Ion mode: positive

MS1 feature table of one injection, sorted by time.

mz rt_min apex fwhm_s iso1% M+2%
494.811 15.14 3.3e1 4 - -
560.535 15.14 1.7e1 5 - -
631.599 15.14 9.1e0 5 - -
522.502 15.15 2.3e1 5 - -
100.959 15.15 2.0e1 3 - -
449.279 15.15 1.5e1 5 - -
354.928 15.15 1.5e1 5 - -
485.284 15.16 2.3e1 4 - -
622.638 15.16 1.5e1 5 - -
110.933 15.16 9.1e0 6 - -
286.909 15.17 3.0e1 2 - -
691.622 15.17 1.1e1 4 - -
195.996 15.17 1.1e1 3 - -
140.964 15.18 2.7e1 6 - -
271.894 15.18 1.0e1 3 - -
338.347 15.19 2.3e1 6 - -
147.950 15.19 1.6e1 3 - -
535.513 15.19 1.1e1 3 - -
188.977 15.19 9.6e0 3 - -
313.906 15.20 2.8e1 6 - -
510.515 15.20 2.0e1 5 - -
620.606 15.20 1.9e1 7 - -
578.566 15.20 1.8e1 4 - -
562.539 15.20 1.8e1 9 - -
113.520 15.20 1.5e1 12 - -
314.289 15.20 1.4e1 4 - -
581.584 15.20 9.3e0 6 - -
453.789 15.20 5.1e1 14 - -
142.994 15.20 4.1e1 13 - -
183.972 15.20 2.9e1 9 - -
524.519 15.20 2.6e1 2 - -
520.495 15.20 1.7e1 4 - -
102.510 15.20 1.4e1 17 - -
592.580 15.21 2.1e1 4 - -
715.202 15.21 1.2e1 9 - -
572.523 15.21 1.1e1 6 - -
109.520 15.21 9.1e0 3 - -
927.258 15.22 1.3e1 5 - -
186.000 15.22 1.1e1 4 - -
541.557 15.22 8.1e0 5 - -
507.277 15.23 3.7e1 10 - -
124.966 15.23 1.9e1 7 - -
485.289 15.23 1.4e1 3 - -
582.602 15.23 1.2e1 3 - -
300.911 15.23 1.2e1 4 - -
101.510 15.24 4.6e1 12 - -
480.458 15.24 1.2e1 4 - -
101.965 15.25 1.8e1 12 - -
591.598 15.25 1.1e1 5 - -
589.242 15.25 4.7e1 6 - -
393.215 15.25 2.4e1 2 - -
566.569 15.25 2.3e1 6 - -
590.560 15.25 1.9e1 4 - -
482.477 15.25 1.8e1 5 - -
103.958 15.26 1.9e1 8 - -
137.965 15.26 1.9e1 4 - -
498.504 15.26 1.6e1 5 - -
125.971 15.26 1.6e1 13 - -
576.548 15.26 1.4e1 9 - -
215.897 15.26 1.2e1 3 - -
536.520 15.27 2.4e1 7 - -
156.995 15.27 2.1e1 6 - -
302.905 15.27 2.1e1 6 - -
110.970 15.27 1.4e1 5 - -
295.900 15.27 8.5e0 6 - -
538.532 15.28 2.2e1 3 - -
580.563 15.28 1.8e1 7 - -
149.027 15.28 8.1e0 8 - -
494.472 15.29 2.2e1 5 - -
554.183 15.29 1.2e1 4 - -
153.972 15.29 9.8e0 5 - -
188.987 15.29 8.1e0 3 - -
371.108 15.30 3.4e1 3 - -
270.280 15.30 2.4e1 6 - -
606.611 15.30 2.2e1 6 - -
592.581 15.30 1.7e1 2 - -
110.525 15.30 1.5e1 5 - -
109.526 15.30 9.0e0 4 - -
559.135 15.31 3.4e1 3 - -
146.984 15.31 3.3e1 11 - -
100.959 15.31 2.2e1 12 - -
634.631 15.31 1.7e1 4 - -
102.131 15.31 1.6e1 7 - -
492.462 15.31 9.1e0 4 - -
138.982 15.31 4.2e1 13 - -
270.287 15.31 2.6e1 6 - -
338.349 15.31 2.2e1 3 - -
154.966 15.31 1.8e1 4 - -
618.598 15.31 1.5e1 4 - -
271.905 15.31 6.1e0 4 - -
510.509 15.32 3.1e1 6 - -
550.538 15.32 2.8e1 4 - -
163.991 15.32 1.9e1 8 - -
246.875 15.32 1.2e1 4 - -
584.508 15.33 1.3e1 4 - -
523.500 15.33 1.0e1 4 - -
245.885 15.34 4.8e1 27 - -
548.523 15.34 3.0e1 5 - -
137.967 15.34 2.4e1 13 - -
465.264 15.34 1.6e1 4 - -
111.281 15.34 1.4e1 22 - -
311.907 15.34 6.1e0 5 - -
284.919 15.35 5.1e1 8 - -
110.520 15.36 1.6e1 10 - -
207.023 15.36 1.4e1 7 - -
103.956 15.36 1.3e1 4 - -
182.192 15.36 1.2e1 6 - -
101.510 15.36 5.0e1 24 - -
102.134 15.36 1.5e1 4 - -
598.497 15.36 8.1e0 4 - -
112.085 15.36 8.0e0 6 - -
540.552 15.37 2.9e1 8 - -
538.540 15.37 2.9e1 4 - -
633.625 15.37 9.4e0 5 - -
507.266 15.38 3.5e1 3 - -
317.294 15.38 2.7e1 5 - -
167.985 15.38 2.5e1 4 - -
622.633 15.38 2.4e1 4 - -
335.309 15.38 2.0e1 4 - -
525.528 15.38 1.9e1 6 - -
111.120 15.38 7.1e0 5 - -
578.573 15.39 3.2e1 4 - -
158.963 15.39 2.2e1 11 - -
634.647 15.39 2.1e1 4 - -
552.553 15.40 3.5e1 12 - -
142.997 15.40 3.3e1 3 - -
105.963 15.40 7.1e0 6 - -
101.012 15.41 4.4e1 44 - -
117.961 15.41 2.7e1 4 - -
580.591 15.41 2.6e1 3 - -
244.893 15.41 2.4e1 7 - -
354.932 15.41 1.7e1 8 - -
660.637 15.41 1.2e1 2 - -
183.969 15.42 2.4e1 6 - -
167.992 15.42 1.8e1 7 - -
480.464 15.42 1.2e1 5 - -
140.959 15.42 2.2e1 4 - -
526.533 15.42 2.2e1 7 - -
596.615 15.42 2.2e1 4 - -
482.490 15.42 2.2e1 6 - -
511.506 15.42 1.3e1 5 - -
102.096 15.42 9.0e0 4 - -
648.652 15.43 2.4e1 4 - -
285.920 15.43 1.1e1 5 - -
672.637 15.43 9.1e0 4 - -
456.461 15.43 8.1e0 9 - -
571.582 15.43 6.3e0 3 - -
608.625 15.44 3.0e1 8 - -
554.559 15.44 2.7e1 4 - -
565.560 15.44 1.2e1 4 - -
521.494 15.44 1.0e1 5 - -
246.878 15.44 1.0e1 5 - -
646.635 15.45 2.2e1 4 - -
574.542 15.45 1.5e1 2 - -
228.203 15.45 1.1e1 3 - -
136.029 15.45 1.0e1 3 - -
592.590 15.46 3.0e1 7 - -
508.487 15.46 2.2e1 6 - -
171.148 15.46 9.5e0 5 - -
622.636 15.47 2.0e1 6 - -
602.552 15.47 1.7e1 7 - -
498.511 15.47 2.2e1 6 - -
582.598 15.47 2.1e1 7 - -
634.627 15.47 2.0e1 3 - -
575.530 15.47 1.1e1 4 - -
548.509 15.48 2.0e1 6 - -
632.634 15.48 1.9e1 3 - -
637.643 15.48 1.2e1 4 - -
240.898 15.48 1.1e1 4 - -
102.509 15.48 9.1e0 7 - -
165.993 15.49 4.5e1 28 - -
536.528 15.49 3.6e1 5 - -
146.979 15.49 2.8e1 3 - -
117.962 15.49 2.0e1 5 - -
602.571 15.49 1.8e1 9 - -
635.635 15.49 1.5e1 3 - -
544.493 15.49 1.2e1 5 - -
301.152 15.49 1.1e1 4 - -
112.967 15.49 7.1e0 2 - -
564.553 15.50 3.6e1 12 - -
548.528 15.50 2.6e1 6 - -
600.559 15.50 2.3e1 7 - -
658.647 15.50 1.3e1 6 - -
112.115 15.50 1.1e1 5 - -
633.625 15.50 1.1e1 5 - -
494.821 15.51 3.6e1 11 - -
550.542 15.51 2.9e1 7 - -
674.651 15.51 1.3e1 6 - -
188.981 15.51 1.2e1 11 - -
534.509 15.52 2.0e1 3 - -
567.571 15.52 1.6e1 6 - -
113.518 15.52 1.5e1 7 - -
519.484 15.52 9.1e0 4 - -
183.963 15.53 2.4e1 6 - -
313.278 15.53 1.9e1 5 - -
124.962 15.53 1.0e1 6 - -
561.520 15.53 1.1e1 6 - -
112.969 15.53 1.0e1 4 - -
576.550 15.54 3.1e1 6 - -
154.961 15.54 9.1e0 3 - -
533.483 15.54 7.1e0 7 - -
245.882 15.55 4.4e1 8 - -
522.508 15.55 3.8e1 12 - -
578.561 15.55 3.2e1 11 - -
140.960 15.55 2.9e1 8 - -
526.536 15.55 2.1e1 10 - -
302.900 15.55 2.0e1 4 - -
102.092 15.55 9.0e0 7 - -
284.915 15.56 4.5e1 6 - -
115.967 15.56 4.2e1 7 - -
146.987 15.56 3.3e1 7 - -
590.574 15.56 2.4e1 5 - -
520.480 15.56 1.8e1 3 - -
647.648 15.56 1.1e1 3 - -
603.585 15.56 1.1e1 4 - -
105.956 15.56 1.1e1 11 - -
541.557 15.56 7.1e0 4 - -
554.576 15.57 2.8e1 8 - -
474.316 15.57 2.6e1 4 - -
178.996 15.57 1.5e1 3 - -
158.964 15.58 2.1e1 5 - -
600.535 15.58 1.5e1 4 - -
163.996 15.58 1.5e1 3 - -
660.658 15.58 1.9e1 4 - -
598.629 15.58 1.7e1 3 - -
645.631 15.58 1.1e1 4 - -
552.546 15.59 3.5e1 7 - -
715.219 15.59 1.5e1 9 - -
520.492 15.60 2.3e1 5 - -
534.517 15.60 2.1e1 6 - -
623.643 15.60 1.0e1 5 - -
564.554 15.61 4.4e1 4 - -
339.354 15.61 4.2e1 4 - -
142.992 15.61 3.8e1 16 - -
620.611 15.61 2.7e1 6 - -
496.488 15.61 2.3e1 6 - -
608.623 15.61 2.1e1 6 - -
103.959 15.61 2.1e1 14 - -
602.577 15.62 2.5e1 7 - -
549.525 15.62 1.6e1 3 - -
167.985 15.62 1.6e1 6 - -
572.529 15.62 1.4e1 4 - -
528.568 15.62 1.1e1 4 - -
611.623 15.62 9.6e0 8 - -
660.645 15.63 1.7e1 3 - -
565.558 15.64 2.1e1 6 - -
632.621 15.64 2.0e1 3 - -
494.466 15.64 1.9e1 4 - -
102.508 15.64 1.2e1 8 - -
115.965 15.64 3.3e1 11 - -
407.340 15.64 2.3e1 4 - -
113.516 15.64 1.8e1 7 - -
514.526 15.64 1.2e1 5 - -
676.674 15.65 1.3e1 5 - -
178.992 15.65 1.3e1 3 - -
535.544 15.65 1.2e1 4 - -
146.983 15.66 3.6e1 6 - -
607.602 15.66 1.8e1 6 - -
273.167 15.66 1.4e1 6 - -
304.896 15.66 1.1e1 5 - -
159.973 15.66 9.1e0 5 - -
215.123 15.66 7.1e0 4 - -
217.109 15.66 7.1e0 3 - -
183.964 15.67 2.9e1 5 - -
101.009 15.67 2.2e1 12 - -
498.507 15.67 1.9e1 6 - -
454.437 15.67 1.3e1 2 - -
927.254 15.67 1.3e1 6 - -
541.574 15.67 1.2e1 5 - -
170.099 15.67 1.1e1 5 - -
592.583 15.68 3.9e1 15 - -
548.522 15.68 3.2e1 5 - -
594.600 15.68 3.2e1 11 - -
568.591 15.68 3.1e1 5 - -
114.017 15.68 2.2e1 12 - -
117.967 15.68 1.1e1 6 - -
185.994 15.68 1.1e1 4 - -
573.537 15.68 8.1e0 3 - -
384.354 15.69 5.1e1 3 - -
145.957 15.69 4.7e1 6 - -
510.511 15.69 3.6e1 7 - -
638.664 15.69 2.3e1 14 - -
507.273 15.69 2.0e1 6 - -
646.637 15.69 1.9e1 6 - -
560.526 15.69 1.8e1 4 - -
546.507 15.69 1.7e1 8 - -
110.520 15.69 1.1e1 18 - -
480.469 15.69 9.1e0 5 - -
552.562 15.69 3.6e1 3 - -
608.632 15.69 1.9e1 5 - -
451.794 15.69 1.0e1 4 - -
105.952 15.69 8.1e0 5 - -
443.342 15.69 7.1e0 4 - -
588.560 15.70 2.8e1 4 - -
526.555 15.70 2.0e1 7 - -
496.486 15.70 1.9e1 6 - -
623.631 15.70 1.5e1 4 - -
149.029 15.70 1.1e1 7 - -
157.089 15.70 9.7e0 7 - -
564.561 15.71 4.4e1 6 - -
524.521 15.71 3.0e1 8 - -
498.520 15.71 1.9e1 4 - -
286.908 15.71 1.9e1 3 - -
758.491 15.72 4.5e1 6 - -
241.889 15.72 3.8e1 11 - -
568.580 15.72 3.6e1 13 - -
590.570 15.72 3.4e1 3 - -
646.623 15.72 1.9e1 6 - -
528.557 15.72 1.4e1 4 - -
136.027 15.72 1.3e1 4 - -
509.498 15.72 1.3e1 5 - -
620.606 15.73 2.9e1 8 - -
101.512 15.73 2.8e1 4 - -
648.644 15.73 2.7e1 6 - -
140.959 15.73 2.4e1 5 - -
567.568 15.73 1.8e1 3 - -
245.883 15.74 3.4e1 6 - -
610.618 15.74 2.3e1 8 - -
102.084 15.74 1.5e1 3 - -
156.996 15.74 1.3e1 4 - -
246.879 15.74 9.1e0 5 - -
604.579 15.75 2.3e1 4 - -
563.543 15.75 2.3e1 6 - -
138.979 15.75 3.4e1 2 - -
576.548 15.75 3.3e1 9 - -
634.636 15.75 3.1e1 8 - -
142.989 15.75 2.4e1 5 - -
102.130 15.75 2.0e1 4 - -
586.534 15.75 1.3e1 5 - -
109.523 15.75 1.2e1 5 - -
538.540 15.76 4.1e1 11 - -
578.578 15.76 3.8e1 2 - -
581.582 15.76 2.0e1 5 - -
508.501 15.76 2.0e1 5 - -
609.621 15.76 1.5e1 5 - -
443.336 15.76 1.2e1 5 - -
299.897 15.76 9.6e0 7 - -
284.916 15.77 3.7e1 10 - -
536.525 15.77 2.9e1 5 - -
588.551 15.77 2.6e1 4 - -
224.994 15.77 2.2e1 4 - -
117.965 15.77 1.5e1 5 - -
357.198 15.77 1.0e1 3 - -
352.199 15.78 5.1e1 3 - -
101.507 15.78 2.3e1 4 - -
736.332 15.78 9.6e0 3 - -
553.559 15.79 2.4e1 9 - -
137.969 15.79 1.8e1 7 - -
149.028 15.79 1.0e1 4 - -
552.552 15.80 3.8e1 6 - -
540.544 15.80 2.9e1 6 - -
608.446 15.80 2.8e1 4 - -
183.964 15.80 2.4e1 5 - -
411.258 15.80 1.5e1 5 - -
676.660 15.80 1.4e1 6 - -
540.556 15.80 3.2e1 11 - -
618.597 15.80 2.8e1 3 - -
273.173 15.80 1.2e1 6 - -
112.082 15.80 1.0e1 5 - -
615.573 15.80 7.7e0 4 - -
608.601 15.81 3.0e1 5 - -
101.510 15.81 2.5e1 19 - -
142.993 15.81 2.4e1 4 - -
539.546 15.81 1.8e1 6 - -
124.091 15.81 9.1e0 7 - -
113.514 15.81 7.9e0 5 - -
643.612 15.81 7.2e0 4 - -
554.571 15.82 4.3e1 14 - -
562.542 15.82 3.2e1 8 - -
602.564 15.82 2.7e1 5 - -
672.643 15.82 1.3e1 3 - -
570.601 15.82 1.2e1 4 - -
600.538 15.82 1.1e1 6 - -
575.538 15.82 1.1e1 5 - -
105.952 15.82 1.0e1 4 - -
535.517 15.82 1.0e1 4 - -
576.562 15.83 3.5e1 13 - -
636.637 15.83 2.4e1 5 - -
441.328 15.83 1.5e1 4 - -
541.559 15.83 1.3e1 13 - -
578.570 15.84 3.8e1 6 - -
138.986 15.84 2.6e1 3 - -
498.500 15.84 2.1e1 5 - -
635.631 15.84 1.7e1 5 - -
539.535 15.84 1.7e1 6 - -
586.549 15.84 1.3e1 4 - -
927.270 15.84 1.2e1 4 - -
601.555 15.84 1.1e1 7 - -
483.477 15.84 9.1e0 4 - -
136.024 15.85 1.2e1 6 - -
524.531 15.86 3.3e1 5 - -
241.887 15.86 3.2e1 13 - -
496.487 15.86 1.7e1 5 - -
591.577 15.86 1.7e1 3 - -
625.639 15.86 1.1e1 8 - -
619.600 15.86 1.7e1 5 - -
215.126 15.86 1.2e1 4 - -
110.520 15.86 1.0e1 5 - -
147.938 15.86 9.9e0 6 - -
689.677 15.86 9.1e0 8 - -
